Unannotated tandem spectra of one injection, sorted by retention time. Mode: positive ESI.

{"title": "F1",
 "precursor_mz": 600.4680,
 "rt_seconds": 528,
 "productMz": [600.4683, 565.5533, 415.2514, 313.2738, 583.5647, 341.3052, 133.0883, 583.4333, 177.1124, 221.1363, 383.3112],
 "h": [1000, 593, 310, 305, 302, 154, 60, 31, 26, 22, 19]}

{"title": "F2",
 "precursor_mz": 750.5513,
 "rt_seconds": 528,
 "productMz": [750.5494, 59.0638, 633.6386, 88.1121, 651.6510, 615.6289, 632.6354, 60.0856, 265.2718, 60.0643, 521.4391],
 "h": [1000, 327, 143, 89, 50, 31, 27, 23, 23, 18, 17]}

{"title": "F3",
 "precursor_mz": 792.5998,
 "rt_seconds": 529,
 "productMz": [792.5999, 102.1291, 651.5384, 184.0751, 310.3103, 101.1103, 385.2673, 100.1116, 88.1160, 607.5546, 739.5522, 733.5169, 757.6615, 493.4045],
 "h": [1000, 132, 88, 59, 45, 40, 33, 32, 29, 29, 21, 19, 14, 12]}

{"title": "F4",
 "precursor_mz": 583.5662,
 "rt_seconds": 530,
 "productMz": [565.5488, 313.2741, 341.3045, 583.5719, 413.2639, 566.4293, 566.5528, 566.5721],
 "h": [1000, 518, 278, 252, 109, 102, 77, 77]}

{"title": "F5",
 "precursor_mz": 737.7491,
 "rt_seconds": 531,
 "productMz": [737.7439, 88.1134, 632.6304, 650.6383, 264.2664, 614.6158, 638.6428, 702.5722, 282.2801],
 "h": [1000, 379, 298, 113, 53, 27, 23, 11, 10]}

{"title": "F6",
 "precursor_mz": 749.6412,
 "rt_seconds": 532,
 "productMz": [632.6313, 650.6413, 264.2682, 614.6210, 59.0631, 282.2775],
 "h": [1000, 322, 196, 81, 35, 26]}

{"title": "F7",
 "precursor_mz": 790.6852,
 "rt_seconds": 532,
 "productMz": [790.6786, 184.0721, 605.5439, 100.1120, 185.0743, 672.6194, 186.0758, 649.6281, 673.6199, 88.1141, 730.5529, 749.6049, 141.1059, 647.6272],
 "h": [1000, 266, 88, 40, 38, 36, 22, 18, 14, 12, 12, 10, 9, 9]}

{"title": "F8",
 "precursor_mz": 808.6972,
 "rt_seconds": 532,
 "productMz": [748.6091, 808.6965, 591.4935, 749.5046, 495.4388, 563.4646, 625.5149, 184.0718, 535.4362, 489.3921, 791.6649, 432.3475, 487.3774, 523.4671],
 "h": [1000, 506, 216, 205, 146, 141, 140, 138, 118, 113, 101, 88, 76, 66]}

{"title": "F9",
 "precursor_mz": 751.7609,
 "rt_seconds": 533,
 "productMz": [751.7605, 634.6409, 632.6339, 102.1291, 633.6365, 652.6445, 650.6429, 264.2692, 616.6277, 265.2694, 651.6506, 101.1091, 614.6233, 88.1142],
 "h": [1000, 563, 338, 306, 179, 153, 150, 126, 59, 54, 51, 40, 40, 25]}

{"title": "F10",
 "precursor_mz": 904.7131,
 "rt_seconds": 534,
 "productMz": [904.7193, 631.4904, 605.4758, 577.5168, 184.0720, 887.7295, 293.2084, 869.7208, 817.7144, 613.4830],
 "h": [1000, 193, 180, 111, 72, 57, 36, 21, 11, 7]}

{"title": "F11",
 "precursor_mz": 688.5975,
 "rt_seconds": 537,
 "productMz": [688.5970, 503.3013, 671.5013, 670.6481, 133.0854, 177.1106, 89.0612, 369.3500, 671.5640, 686.2999, 653.6204, 303.2032, 459.2739, 573.4996],
 "h": [1000, 107, 23, 22, 20, 16, 15, 14, 12, 10, 10, 8, 8, 7]}

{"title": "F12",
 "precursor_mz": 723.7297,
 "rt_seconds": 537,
 "productMz": [723.7260, 632.6328, 650.6342, 74.0992, 264.2681, 506.4274, 369.3511, 370.3569, 88.1146, 59.0640, 614.6160, 426.3645, 663.4417, 705.6991],
 "h": [1000, 366, 111, 84, 59, 51, 48, 46, 42, 41, 33, 32, 31, 28]}

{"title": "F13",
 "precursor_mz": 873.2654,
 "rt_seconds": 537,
 "productMz": [786.5973, 873.2592, 815.6985, 184.0753, 59.0632, 850.6735, 576.4813, 574.4518, 851.6837, 856.7192, 837.6549, 837.6852],
 "h": [1000, 640, 120, 80, 50, 32, 31, 31, 28, 27, 25, 23]}

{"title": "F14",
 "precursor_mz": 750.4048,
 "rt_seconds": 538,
 "productMz": [709.3767, 750.4003, 617.1810, 88.1135, 693.3378],
 "h": [1000, 120, 30, 26, 22]}

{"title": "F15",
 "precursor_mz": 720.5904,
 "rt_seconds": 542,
 "productMz": [720.5807, 579.5323, 369.3512, 184.0751, 685.6101, 423.3847, 313.1387, 703.6288, 605.5542, 391.2850, 605.5294, 205.0793, 652.6374, 335.2245],
 "h": [1000, 478, 257, 163, 136, 108, 83, 49, 46, 44, 39, 31, 25, 23]}

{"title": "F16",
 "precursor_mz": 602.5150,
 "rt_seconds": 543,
 "productMz": [602.5198, 88.1143, 416.2643, 537.2483, 585.4251, 88.0764, 417.2656, 525.2307],
 "h": [1000, 440, 52, 45, 38, 18, 16, 9]}

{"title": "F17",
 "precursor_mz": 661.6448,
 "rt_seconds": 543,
 "productMz": [626.6099, 661.6528, 346.3392, 360.3591, 293.2086, 644.5963, 360.3443, 367.3348, 643.6472],
 "h": [1000, 198, 81, 46, 34, 33, 22, 21, 21]}

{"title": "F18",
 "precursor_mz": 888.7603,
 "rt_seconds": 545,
 "productMz": [853.7247, 888.7557, 871.7252, 601.5178, 597.4905, 591.4947, 577.5153, 571.4718, 575.5017, 589.4815, 573.4888, 801.6889, 787.6080, 590.4682],
 "h": [1000, 987, 137, 124, 102, 98, 88, 87, 87, 80, 71, 65, 59, 43]}

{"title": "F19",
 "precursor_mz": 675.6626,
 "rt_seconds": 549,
 "productMz": [640.6268, 360.3522, 675.6633, 658.6347],
 "h": [1000, 369, 158, 28]}

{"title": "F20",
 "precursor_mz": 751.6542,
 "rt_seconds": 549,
 "productMz": [751.6517, 59.0635, 88.1142, 361.2211, 552.5087],
 "h": [1000, 112, 18, 7, 5]}

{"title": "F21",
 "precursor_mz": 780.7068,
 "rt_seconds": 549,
 "productMz": [780.7002, 88.1134, 577.5181, 521.4547, 549.4888, 745.6167, 721.4770, 597.4854, 493.4177, 481.3787, 763.6398, 495.4479, 727.6004, 575.5069],
 "h": [1000, 251, 120, 97, 73, 55, 50, 29, 14, 10, 10, 9, 8, 7]}

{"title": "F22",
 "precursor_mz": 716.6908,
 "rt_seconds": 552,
 "productMz": [716.6896, 59.0633, 699.5962],
 "h": [1000, 259, 5]}

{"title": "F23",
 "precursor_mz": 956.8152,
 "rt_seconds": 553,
 "productMz": [603.5353, 429.3716, 921.7462, 579.5405, 577.5229, 445.3723, 647.4927, 939.7324, 657.5163, 903.7495, 683.5186, 639.4939, 939.6725, 645.4893],
 "h": [1000, 863, 530, 393, 369, 344, 297, 278, 241, 226, 180, 158, 153, 151]}

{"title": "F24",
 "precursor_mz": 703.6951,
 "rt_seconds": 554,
 "productMz": [703.6914, 184.0729, 503.4133, 685.5724, 475.3694, 481.4358, 685.5427],
 "h": [1000, 501, 34, 30, 16, 15, 15]}

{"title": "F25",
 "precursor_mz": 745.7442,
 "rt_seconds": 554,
 "productMz": [745.7377, 88.1134, 88.0764, 184.0727, 685.6247],
 "h": [1000, 444, 52, 24, 11]}

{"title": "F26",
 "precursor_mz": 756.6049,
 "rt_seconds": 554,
 "productMz": [756.6040, 696.5818, 337.2409, 397.2942, 100.1147, 416.3046, 184.0713, 355.2482, 697.4684, 754.2048, 525.4799],
 "h": [1000, 327, 168, 23, 12, 11, 9, 7, 7, 7, 7]}

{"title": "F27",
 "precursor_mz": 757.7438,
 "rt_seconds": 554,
 "productMz": [757.7420, 100.1130, 697.5867, 337.2385, 338.2444, 83.0872, 184.0735, 637.5305, 696.5671, 397.2945],
 "h": [1000, 271, 132, 44, 43, 15, 13, 13, 12, 8]}

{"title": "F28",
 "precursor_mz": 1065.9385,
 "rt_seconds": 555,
 "productMz": [391.2830, 640.6263, 675.6685, 1065.9292, 149.0225, 279.1606, 360.3485, 167.0351, 1048.8472, 310.3097, 1048.8994, 282.2827, 347.2708, 658.6389],
 "h": [1000, 653, 268, 231, 116, 90, 69, 42, 39, 35, 29, 29, 25, 25]}

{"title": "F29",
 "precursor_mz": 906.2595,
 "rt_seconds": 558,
 "productMz": [906.2560, 429.0882, 355.0693, 184.0730, 341.0173, 281.0504, 221.0838, 578.5226, 503.1092, 605.4716, 632.4965, 295.1030, 606.4773, 415.0374],
 "h": [1000, 178, 119, 55, 53, 40, 36, 19, 18, 13, 13, 12, 11, 11]}

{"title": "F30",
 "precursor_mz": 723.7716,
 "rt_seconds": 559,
 "productMz": [723.7675, 88.1124, 636.6575, 688.6208, 688.6453, 59.0640, 706.5093, 608.5709, 582.5468, 339.2892, 424.3753, 423.3767, 340.2977, 370.3557],
 "h": [1000, 352, 311, 234, 174, 132, 121, 91, 88, 80, 65, 63, 58, 53]}

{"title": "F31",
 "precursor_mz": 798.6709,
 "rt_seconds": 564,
 "productMz": [391.2807, 102.1290, 184.0721, 501.3982, 103.1317, 525.3835, 575.5038, 577.5102, 149.0236, 499.3779, 598.4835, 279.1578, 780.6615, 555.4119],
 "h": [1000, 773, 281, 210, 192, 179, 176, 162, 154, 153, 122, 114, 113, 107]}

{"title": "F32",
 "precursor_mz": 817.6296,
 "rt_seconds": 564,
 "productMz": [817.6346, 184.0726, 800.6745, 600.4981, 520.4380, 519.4307, 521.4454, 599.4907, 518.4219, 522.4474, 598.4874, 601.5048, 782.7386, 759.5617],
 "h": [1000, 114, 98, 77, 76, 71, 69, 59, 45, 43, 34, 18, 17, 13]}

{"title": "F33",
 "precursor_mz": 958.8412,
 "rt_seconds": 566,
 "productMz": [958.8284, 647.5034, 88.1130, 649.5148, 941.7187, 605.5560, 649.5378, 613.4870, 941.7589, 623.4964, 923.7769, 821.4811, 661.4926, 605.5340],
 "h": [1000, 105, 68, 45, 29, 25, 17, 16, 16, 15, 14, 14, 11, 10]}

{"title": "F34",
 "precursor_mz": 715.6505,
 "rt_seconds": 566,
 "productMz": [715.6537, 498.4500, 497.4474, 441.3860, 496.4447, 442.3872, 440.3810, 526.4800, 469.4166, 468.4144, 470.4176, 525.4774, 439.3759, 495.4417],
 "h": [1000, 275, 268, 151, 111, 109, 99, 79, 72, 67, 64, 51, 25, 23]}

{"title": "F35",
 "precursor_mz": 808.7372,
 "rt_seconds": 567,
 "productMz": [808.7316, 88.1134, 577.5184, 549.4857, 749.5060, 184.0727, 625.5153, 521.4537],
 "h": [1000, 529, 171, 135, 19, 17, 17, 13]}

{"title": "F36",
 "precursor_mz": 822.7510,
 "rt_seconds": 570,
 "productMz": [822.7431, 102.1290, 74.0986, 184.0723, 735.5706, 549.4858, 100.1133, 605.5612, 101.1100, 577.5188, 745.6088, 805.7811, 805.7017, 523.4670],
 "h": [1000, 180, 39, 29, 23, 17, 12, 10, 9, 9, 9, 7, 7, 6]}

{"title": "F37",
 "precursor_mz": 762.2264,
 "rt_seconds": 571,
 "productMz": [184.0730, 519.4409, 523.4755, 521.4570, 489.3894, 465.3880, 463.3752, 579.5302, 551.4991, 491.4085, 577.5278, 549.4843, 575.4992, 493.4224],
 "h": [1000, 280, 268, 239, 186, 159, 151, 128, 126, 102, 95, 88, 78, 70]}

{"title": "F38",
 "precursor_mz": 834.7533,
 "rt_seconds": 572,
 "productMz": [834.7469, 88.1134, 575.5016, 603.5330, 577.5157, 184.0727, 547.4700, 549.4874, 817.6878, 521.4543, 832.0713],
 "h": [1000, 495, 303, 95, 51, 41, 26, 21, 19, 13, 10]}

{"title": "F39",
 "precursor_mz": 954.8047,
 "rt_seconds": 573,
 "productMz": [954.8000, 796.6484, 869.6641, 872.6779, 88.1132, 937.7478, 795.6491, 847.5326, 896.6827, 655.5300, 743.5947, 657.5267, 895.6146, 919.7814],
 "h": [1000, 87, 82, 54, 48, 48, 45, 35, 30, 23, 17, 16, 16, 16]}

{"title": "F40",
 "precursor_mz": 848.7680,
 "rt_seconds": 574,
 "productMz": [848.7602, 102.1286, 761.5835, 575.5026, 184.0737, 74.0981, 100.1135, 831.6418, 577.5174, 551.4960, 549.4839, 589.5209, 760.5697, 831.8140],
 "h": [1000, 180, 133, 68, 33, 32, 18, 18, 17, 17, 17, 14, 12, 11]}

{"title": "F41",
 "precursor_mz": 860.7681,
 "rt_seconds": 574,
 "productMz": [860.7606, 601.5174, 88.1138, 575.5001, 573.4846, 603.5309, 549.4849, 843.7097, 547.4703, 561.4509, 759.5780, 563.4681],
 "h": [1000, 365, 353, 40, 38, 28, 20, 16, 15, 12, 9, 8]}

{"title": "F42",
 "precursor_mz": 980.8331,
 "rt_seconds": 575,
 "productMz": [963.7250, 980.8209, 655.4901, 291.2315, 895.6658],
 "h": [1000, 127, 106, 78, 29]}

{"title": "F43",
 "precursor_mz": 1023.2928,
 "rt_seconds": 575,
 "productMz": [795.6290, 822.6796, 795.6634, 59.0629, 766.6006, 796.6219, 822.6565, 766.5479, 184.0733, 963.7411, 796.6597, 963.6512, 546.4341, 1004.8940],
 "h": [1000, 579, 390, 317, 287, 244, 198, 192, 188, 161, 146, 107, 81, 55]}

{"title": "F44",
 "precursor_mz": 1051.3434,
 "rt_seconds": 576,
 "productMz": [1051.3296, 88.1151, 796.6597, 991.5629, 796.6259, 795.6497, 884.6312, 883.5547, 821.6434, 795.6283, 89.1216, 991.5096, 938.5449, 823.6696],
 "h": [1000, 651, 307, 300, 256, 192, 162, 121, 117, 115, 103, 86, 83, 78]}

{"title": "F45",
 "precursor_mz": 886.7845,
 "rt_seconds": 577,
 "productMz": [886.7787, 88.1137, 599.5020, 575.4966, 601.5161, 869.7191, 573.4862],
 "h": [1000, 428, 108, 58, 53, 25, 16]}

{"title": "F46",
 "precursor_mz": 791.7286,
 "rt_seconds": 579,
 "productMz": [576.5060, 550.4914, 496.4442, 518.4288, 492.4135, 574.4910, 604.5363, 494.4282, 495.4407, 548.4758, 774.6682, 491.4090, 517.4252, 493.4255],
 "h": [1000, 987, 937, 890, 888, 881, 830, 654, 640, 640, 540, 534, 472, 414]}

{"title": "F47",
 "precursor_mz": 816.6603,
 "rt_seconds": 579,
 "productMz": [519.4386, 599.5009, 799.6786, 521.4553, 517.4243, 601.5174, 545.4561, 571.4719, 781.6714, 573.4872, 261.2216, 263.2375, 547.4718, 543.4427],
 "h": [1000, 980, 666, 600, 558, 182, 125, 119, 113, 108, 86, 62, 57, 44]}

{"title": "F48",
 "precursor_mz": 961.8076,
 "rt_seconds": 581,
 "productMz": [650.5115, 944.7331, 88.1144, 901.6257, 601.5252, 652.5134, 926.7518, 517.3502, 926.7184, 926.7991, 457.3243, 845.6572, 602.5282, 649.5190],
 "h": [1000, 920, 687, 569, 480, 375, 372, 361, 335, 335, 327, 297, 270, 249]}

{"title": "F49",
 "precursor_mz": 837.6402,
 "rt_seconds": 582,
 "productMz": [837.6469, 578.5203, 778.6039, 577.5176, 88.1126, 654.6158, 550.4911, 184.0726, 652.5330, 820.7128, 564.4692, 549.4866, 89.1167],
 "h": [1000, 135, 79, 48, 46, 31, 18, 13, 11, 10, 7, 6, 5]}

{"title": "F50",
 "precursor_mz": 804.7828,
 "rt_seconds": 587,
 "productMz": [575.5010, 547.4698, 507.4380, 563.5028, 603.5334, 505.4237, 561.4858, 509.4552, 531.4386, 559.4686, 545.4554, 587.5038, 519.4404, 787.6783],
 "h": [1000, 857, 825, 719, 536, 512, 422, 414, 358, 306, 297, 268, 230, 229]}

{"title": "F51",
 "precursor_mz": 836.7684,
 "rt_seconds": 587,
 "productMz": [836.7630, 88.1136, 577.5172, 549.4864, 551.5004, 605.5457, 523.4704, 819.7017],
 "h": [1000, 463, 257, 42, 36, 35, 21, 18]}

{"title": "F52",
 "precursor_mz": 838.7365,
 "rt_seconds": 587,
 "productMz": [88.1131, 579.5256, 578.5226, 89.1167, 761.5013, 773.5387, 577.5146, 551.4951, 184.0725, 537.4643, 655.6187, 821.7280, 779.6071, 550.4924],
 "h": [1000, 392, 244, 204, 111, 108, 99, 88, 85, 74, 68, 67, 54, 52]}

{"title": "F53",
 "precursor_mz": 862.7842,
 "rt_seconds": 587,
 "productMz": [862.7783, 88.1138, 603.5325, 575.5008, 577.5168, 845.7206, 549.4857, 563.4644],
 "h": [1000, 469, 302, 177, 32, 19, 18, 13]}

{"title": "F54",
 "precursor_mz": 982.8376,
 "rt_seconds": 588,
 "productMz": [982.8248, 900.7111, 924.7081, 897.6956, 965.7487, 88.1137, 848.6734, 824.6837, 950.8059, 635.5135, 897.7464, 965.7139, 950.7670, 909.6449],
 "h": [1000, 406, 139, 91, 62, 57, 28, 28, 20, 18, 16, 15, 15, 15]}

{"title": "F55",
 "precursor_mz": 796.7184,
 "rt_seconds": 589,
 "productMz": [796.7161, 498.4497, 497.4442, 579.5119, 578.5105, 522.4480, 496.4388, 577.5086, 521.4465, 523.4512, 499.4522, 495.4357, 550.4793, 551.4828],
 "h": [1000, 152, 125, 114, 100, 85, 79, 77, 74, 69, 66, 49, 34, 32]}

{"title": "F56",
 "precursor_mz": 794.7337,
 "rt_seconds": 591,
 "productMz": [497.4461, 496.4439, 577.5100, 521.4468, 576.5054, 495.4360, 520.4442, 494.4272, 579.5237, 549.4797, 551.4942, 519.4403, 493.4187, 578.5237],
 "h": [1000, 979, 978, 781, 640, 638, 445, 360, 319, 311, 262, 225, 224, 221]}

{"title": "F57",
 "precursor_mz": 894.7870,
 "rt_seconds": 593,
 "productMz": [573.4860, 597.4859, 877.7249, 599.5015, 623.5018, 575.5014, 595.4711, 601.5161, 547.4703, 649.5159, 337.2734, 287.2365, 311.2571, 859.7153],
 "h": [1000, 630, 618, 385, 306, 240, 206, 167, 115, 89, 86, 76, 69, 64]}

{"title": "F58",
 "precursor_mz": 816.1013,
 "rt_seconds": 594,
 "productMz": [184.0729, 516.5132, 798.7639, 125.0007, 797.6818, 599.4939, 577.5179, 521.4537, 597.4773],
 "h": [1000, 214, 117, 65, 48, 46, 27, 26, 21]}

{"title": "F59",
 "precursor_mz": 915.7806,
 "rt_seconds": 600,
 "productMz": [915.7922, 604.5355, 603.5331, 898.7478, 88.1130, 606.5516, 601.5164, 605.5491, 599.5022, 578.5229, 602.5191, 577.5171, 597.4886, 616.5006],
 "h": [1000, 594, 226, 167, 75, 42, 23, 22, 22, 20, 20, 19, 17, 17]}

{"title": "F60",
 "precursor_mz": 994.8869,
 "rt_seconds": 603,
 "productMz": [445.3675, 116.1430, 429.3731, 88.1133, 430.3857, 649.5200, 907.7370, 794.7053, 430.3643, 517.4733, 925.7275, 446.3886, 533.4753, 417.3783],
 "h": [1000, 849, 741, 524, 333, 186, 176, 162, 148, 125, 107, 84, 81, 81]}

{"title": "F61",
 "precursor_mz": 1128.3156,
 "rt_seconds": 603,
 "productMz": [1128.3109, 429.0893, 355.0695, 281.0510, 221.0837, 503.1125, 1111.2886, 341.0149, 295.1044, 369.1240, 577.1259, 415.0313, 651.1364, 873.2303],
 "h": [1000, 112, 107, 34, 29, 24, 20, 18, 16, 13, 12, 9, 9, 8]}

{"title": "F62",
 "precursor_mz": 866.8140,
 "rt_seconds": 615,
 "productMz": [866.8098, 88.1138, 579.5311, 551.5023, 607.5611, 577.5168],
 "h": [1000, 465, 64, 46, 18, 11]}

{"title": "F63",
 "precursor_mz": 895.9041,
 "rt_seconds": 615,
 "productMz": [116.1438, 88.1142, 808.5814, 579.5256, 117.1472, 878.7732, 89.1162, 578.5301, 580.5244, 576.5130, 597.4945, 598.5827, 866.7177, 878.7255],
 "h": [1000, 411, 173, 162, 152, 134, 105, 104, 98, 93, 88, 80, 72, 69]}

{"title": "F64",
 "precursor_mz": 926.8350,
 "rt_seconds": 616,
 "productMz": [909.7787, 627.5256, 629.5396, 626.5201, 603.5246, 602.5222, 628.5368, 601.5150, 625.5167, 579.5253, 580.5262, 891.7701, 653.5391, 600.5038],
 "h": [1000, 673, 540, 475, 453, 452, 441, 253, 139, 111, 108, 104, 85, 84]}

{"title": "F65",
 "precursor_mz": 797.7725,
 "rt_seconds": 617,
 "productMz": [524.4734, 523.4703, 552.5044, 580.5359, 496.4431, 495.4384, 551.5013, 579.5312],
 "h": [1000, 559, 548, 442, 410, 253, 249, 154]}

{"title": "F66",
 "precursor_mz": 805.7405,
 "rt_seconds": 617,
 "productMz": [805.7314, 523.4708, 549.4818, 588.5390, 508.4784, 577.5168, 788.7088, 551.5057, 510.4967, 587.5353, 560.5180, 507.4714, 506.4595, 521.4597],
 "h": [1000, 429, 320, 262, 229, 212, 150, 107, 101, 85, 83, 68, 63, 58]}

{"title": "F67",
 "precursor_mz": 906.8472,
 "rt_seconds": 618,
 "productMz": [906.8403, 102.1289, 74.0988, 577.5181, 100.1118, 623.4924],
 "h": [1000, 391, 20, 11, 10, 8]}

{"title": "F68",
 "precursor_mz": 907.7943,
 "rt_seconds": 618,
 "productMz": [102.1287, 103.1317, 625.5139, 651.5182, 577.5136, 603.5299, 560.5110, 313.2503, 74.0994, 890.7614, 605.5509, 651.5501, 586.5283, 608.5259],
 "h": [1000, 124, 76, 48, 46, 39, 36, 36, 35, 25, 25, 24, 23, 22]}

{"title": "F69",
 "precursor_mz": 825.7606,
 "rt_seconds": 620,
 "productMz": [825.7611, 552.4948, 551.4891, 525.4749, 524.4676, 580.5306, 579.5231, 526.4725, 550.4821, 523.4631, 608.5536, 554.5141, 578.5154, 549.4797],
 "h": [1000, 167, 161, 129, 111, 103, 94, 94, 79, 66, 46, 37, 29, 26]}

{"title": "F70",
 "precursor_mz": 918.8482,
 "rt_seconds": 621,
 "productMz": [613.8895, 614.8941, 918.8409, 88.1132, 612.8817, 615.8957],
 "h": [1000, 782, 698, 201, 77, 45]}

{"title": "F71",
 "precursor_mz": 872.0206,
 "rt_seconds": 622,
 "productMz": [576.5032, 552.5030, 575.5038, 550.4874, 549.4880, 854.7323, 784.5748, 573.4892, 551.5008, 598.4755, 597.4916, 574.4800, 604.5399, 600.4934],
 "h": [1000, 618, 442, 370, 336, 335, 261, 240, 219, 210, 210, 137, 106, 105]}

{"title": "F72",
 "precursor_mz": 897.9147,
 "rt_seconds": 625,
 "productMz": [810.5945, 880.7478, 576.4989, 600.5027, 600.5995, 624.5031, 598.4902, 599.5074, 578.5290, 577.5209, 552.5044, 369.3515, 598.5873, 623.4943],
 "h": [1000, 994, 508, 455, 352, 345, 302, 272, 210, 203, 201, 193, 190, 172]}

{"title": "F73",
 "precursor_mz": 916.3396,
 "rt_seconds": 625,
 "productMz": [916.3356, 611.8770, 612.8829, 613.8892, 610.8691, 614.8937],
 "h": [1000, 515, 463, 195, 57, 19]}

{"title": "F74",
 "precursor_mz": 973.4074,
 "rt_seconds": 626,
 "productMz": [973.4140, 88.1137, 116.1446, 89.1159, 102.1283, 74.0983, 117.1441, 90.1169, 674.4761],
 "h": [1000, 859, 500, 247, 206, 112, 60, 43, 43]}

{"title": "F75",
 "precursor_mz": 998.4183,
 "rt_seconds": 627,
 "productMz": [116.1436, 88.1134, 998.4209, 89.1177, 102.1299],
 "h": [1000, 202, 150, 32, 31]}

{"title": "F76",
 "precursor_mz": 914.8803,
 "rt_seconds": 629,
 "productMz": [615.5324, 617.5477, 601.5169, 897.7877, 603.5329, 627.5288, 589.5161, 629.5462, 591.5328, 599.5005, 634.6478, 896.8751, 879.7755, 587.5025],
 "h": [1000, 845, 827, 277, 108, 95, 87, 68, 52, 52, 51, 36, 34, 33]}

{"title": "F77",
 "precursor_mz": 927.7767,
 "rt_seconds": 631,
 "productMz": [606.5515, 910.7916, 605.5478, 628.5369, 626.5215, 654.5503, 604.5358, 627.5314, 625.5158, 578.5196, 603.5316, 580.5345, 577.5186, 653.5487],
 "h": [1000, 565, 521, 463, 397, 280, 261, 221, 196, 157, 143, 132, 91, 89]}

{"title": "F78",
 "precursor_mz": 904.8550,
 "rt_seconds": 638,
 "productMz": [605.5409, 604.5369, 603.5276, 607.5571, 602.5216, 606.5529, 887.7959, 601.5178, 631.5579, 575.5016, 630.5507, 869.7859, 580.5392, 581.5402],
 "h": [1000, 866, 750, 501, 476, 419, 213, 148, 98, 72, 40, 34, 30, 30]}

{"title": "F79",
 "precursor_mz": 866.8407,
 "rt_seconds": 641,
 "productMz": [593.5422, 567.5238, 566.5208, 579.5240, 592.5362, 578.5202, 565.5126, 551.4997, 564.5047, 591.5351, 577.5172, 607.5557, 581.5386, 606.5539],
 "h": [1000, 812, 762, 714, 608, 566, 498, 299, 241, 158, 154, 144, 106, 96]}

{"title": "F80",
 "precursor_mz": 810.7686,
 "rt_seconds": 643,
 "productMz": [810.7759, 184.0734, 593.5787, 510.4932, 793.7505, 537.5153, 592.5690, 565.5434, 509.4859, 536.5093, 511.4928, 538.5271, 539.5340, 511.5107],
 "h": [1000, 670, 430, 423, 421, 373, 289, 289, 239, 218, 163, 144, 139, 109]}

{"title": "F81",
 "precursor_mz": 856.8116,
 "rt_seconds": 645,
 "productMz": [856.8118, 582.5437, 583.5452, 581.5388, 553.5079, 554.5106, 552.5056, 555.5119, 579.5350, 580.5375, 551.5034, 610.5761, 761.5050, 184.0749],
 "h": [1000, 286, 210, 193, 157, 131, 82, 81, 79, 68, 67, 22, 13, 11]}

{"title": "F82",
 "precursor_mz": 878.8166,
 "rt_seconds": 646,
 "productMz": [579.5286, 577.5137, 605.5445, 878.8097, 861.7850, 551.5012, 265.2520, 875.9987, 239.2366, 607.5552, 267.2680, 341.3039, 313.2735],
 "h": [1000, 987, 912, 706, 92, 51, 45, 44, 35, 35, 25, 22, 21]}

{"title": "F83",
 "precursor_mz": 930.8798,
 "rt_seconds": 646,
 "productMz": [631.5630, 603.5327, 629.5489, 913.8197, 605.5478, 633.5790, 657.5784, 577.5185, 575.5013, 608.5663, 601.5151, 609.5717],
 "h": [1000, 671, 149, 119, 93, 84, 79, 52, 31, 25, 23, 21]}

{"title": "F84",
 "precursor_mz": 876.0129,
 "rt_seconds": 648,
 "productMz": [576.5227, 578.5304, 602.5197, 575.5206, 577.5198, 858.7803, 601.5178, 590.5562, 588.5428, 589.5488, 587.5369, 604.5377, 788.6141, 590.5217],
 "h": [1000, 752, 498, 488, 426, 320, 205, 137, 108, 85, 59, 50, 40, 37]}

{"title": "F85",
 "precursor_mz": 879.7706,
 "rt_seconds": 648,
 "productMz": [580.5338, 578.5192, 606.5508, 579.5309, 577.5161, 605.5476, 862.7903, 608.5663],
 "h": [1000, 930, 838, 674, 625, 482, 48, 28]}

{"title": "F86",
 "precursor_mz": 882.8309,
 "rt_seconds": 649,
 "productMz": [882.8276, 581.5353, 580.5295, 608.5629, 582.5428, 609.5655, 579.5269, 607.5557, 583.5456, 578.5185, 552.5056, 553.5084, 606.5516, 551.4987],
 "h": [1000, 167, 163, 134, 128, 118, 96, 76, 74, 45, 36, 36, 36, 13]}

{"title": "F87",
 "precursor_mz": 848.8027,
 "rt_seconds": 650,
 "productMz": [575.5123, 551.5363, 549.5181, 563.5292, 561.5207, 577.5266, 589.5505, 831.7764, 603.5356, 591.5724, 547.5059, 761.5744, 565.5526],
 "h": [1000, 809, 608, 235, 188, 187, 184, 173, 117, 94, 87, 26, 26]}

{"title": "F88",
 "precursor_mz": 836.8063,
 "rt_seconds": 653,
 "productMz": [537.5206, 563.5361, 836.8010, 577.5164, 819.7759, 591.5690, 551.5017, 565.5533, 535.5056, 549.4865],
 "h": [1000, 978, 363, 306, 203, 111, 108, 65, 50, 36]}

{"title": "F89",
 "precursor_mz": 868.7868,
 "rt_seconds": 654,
 "productMz": [868.7876, 581.5396, 580.5363, 579.5327],
 "h": [1000, 218, 197, 54]}

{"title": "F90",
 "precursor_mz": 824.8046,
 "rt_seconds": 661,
 "productMz": [551.5374, 824.7943, 537.5181, 565.5479, 523.5073, 807.7775, 579.5660, 607.5955, 579.5314],
 "h": [1000, 571, 351, 230, 151, 131, 62, 43, 33]}

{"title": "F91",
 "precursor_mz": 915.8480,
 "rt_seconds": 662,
 "productMz": [898.8246, 616.5676, 618.5875, 615.5670, 592.5718, 566.5623, 614.5561, 620.6017, 630.5367, 629.5455, 617.5823, 642.5962, 641.5824, 628.5267],
 "h": [1000, 643, 519, 342, 341, 317, 309, 297, 277, 251, 233, 201, 188, 186]}

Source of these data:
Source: Homo sapiens
Method: positive mode
Clinical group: Sudden Infant Death Syndrome
Material: postmortem serum
Project: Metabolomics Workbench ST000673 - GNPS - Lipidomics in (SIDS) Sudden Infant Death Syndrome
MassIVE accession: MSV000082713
